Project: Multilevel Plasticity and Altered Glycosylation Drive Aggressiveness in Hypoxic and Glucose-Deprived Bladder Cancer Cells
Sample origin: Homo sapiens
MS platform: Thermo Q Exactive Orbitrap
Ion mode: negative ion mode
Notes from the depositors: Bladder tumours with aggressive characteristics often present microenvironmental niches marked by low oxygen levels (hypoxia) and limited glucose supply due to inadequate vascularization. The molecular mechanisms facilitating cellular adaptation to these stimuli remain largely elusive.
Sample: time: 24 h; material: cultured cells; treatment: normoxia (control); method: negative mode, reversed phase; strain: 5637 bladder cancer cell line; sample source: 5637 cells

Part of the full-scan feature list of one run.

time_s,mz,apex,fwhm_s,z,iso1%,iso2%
39,163.8465,1.3e5,40,-,-,-
39,143.8831,1.3e5,40,-,-,-
39,277.8776,1.2e5,40,-,-,-
39,244.8851,1.2e5,39,-,-,-
39,325.8635,1.1e5,7,-,-,-
39,222.9262,8.2e4,36,-,-,-
39,269.9074,7.3e4,5,-,-,-
39,420.8418,6.4e4,5,-,-,-
39,171.9042,6.3e4,8,-,-,-
39,181.8985,6.2e4,12,-,-,-
42,243.9565,4.0e5,4,-,-,-
42,247.9243,3.4e5,5,-,-,-
42,343.8946,3.2e5,7,-,-,-
42,363.8934,1.2e5,5,-,-,-
43,122.9861,2.3e5,10,-,-,-
43,218.9704,1.9e5,5,-,-,-
45,241.0922,2.8e5,5,-,-,-
46,173.1040,5.5e5,7,-,-,-
46,113.9798,4.6e5,5,-,-,-
46,222.0498,3.2e5,5,-,-,-
46,342.8777,2.1e5,5,-,-,-
46,131.0817,1.2e5,5,-,-,-
48,104.0343,6.8e5,6,-,-,-
49,136.8625,6.4e5,6,-,-,-
49,195.8011,6.3e5,6,-,-,-
49,216.8812,6.2e5,6,-,-,-
49,377.0867,5.8e5,5,-,-,-
49,277.0338,5.8e5,6,-,-,-
49,287.9874,5.5e5,5,-,-,-
49,273.9717,5.5e5,6,-,-,-
49,406.7796,5.2e5,5,-,-,-
49,290.8145,5.2e5,5,-,-,-
49,397.9510,4.7e5,5,-,-,-
49,292.8283,4.7e5,5,-,-,-
49,275.9946,4.5e5,3,-,-,-
49,345.9460,4.3e5,5,-,-,-
49,130.0501,4.1e5,7,-,-,-
49,287.0513,4.1e5,5,-,-,-
49,110.9843,3.9e5,12,-,-,-
49,359.8846,3.8e5,3,-,-,-
